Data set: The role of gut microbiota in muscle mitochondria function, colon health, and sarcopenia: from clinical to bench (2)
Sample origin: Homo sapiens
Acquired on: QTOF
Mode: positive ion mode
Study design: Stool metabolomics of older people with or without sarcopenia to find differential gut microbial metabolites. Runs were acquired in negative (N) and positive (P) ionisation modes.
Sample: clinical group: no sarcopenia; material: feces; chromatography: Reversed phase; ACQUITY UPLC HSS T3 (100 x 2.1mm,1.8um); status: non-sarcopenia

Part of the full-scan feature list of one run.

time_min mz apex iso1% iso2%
0.12 923.0 3.7e4 - -
0.22 923.0 3.8e4 - -
0.43 922.0 3.0e5 13 -
0.60 922.0 2.9e5 - -
0.65 923.0 3.4e4 - -
0.68 279.0 4.7e3 16 27
0.68 361.0 3.1e3 16 21
0.68 345.0 2.2e3 - -
0.69 285.0 5.7e3 17 -
0.69 300.9 8.8e3 6 11
0.69 376.9 4.2e3 - -
0.69 382.9 2.6e3 - -
0.70 136.9 2.9e4 2 9
0.70 316.9 1.3e4 5 17
0.70 218.9 6.9e3 - -
0.70 234.9 4.9e3 - -
0.70 398.9 4.2e3 - -
0.70 496.9 4.2e3 - -
0.70 480.9 3.4e3 - -
0.70 578.9 3.2e3 - -
0.70 414.9 3.2e3 - -
0.70 594.9 2.6e3 - -
0.70 562.9 2.0e3 - -
0.71 332.9 4.7e3 - -
0.73 146.2 2.3e3 - -
0.74 296.1 3.2e3 - -
0.75 86.1 5.2e3 - -
0.75 112.9 3.0e3 - -
0.77 203.1 1.7e4 7 5
0.79 116.1 6.1e3 - -
0.79 316.9 3.5e3 - -
0.79 105.1 2.5e3 - -
0.79 218.9 2.2e3 - -
0.79 136.9 9.4e3 - -
0.79 234.9 2.3e3 - -
0.80 235.2 1.4e4 11 4
0.80 198.1 2.5e3 22 -
0.81 104.1 1.6e5 3 -
0.81 170.1 2.1e4 5 5
0.81 118.1 1.9e4 - -
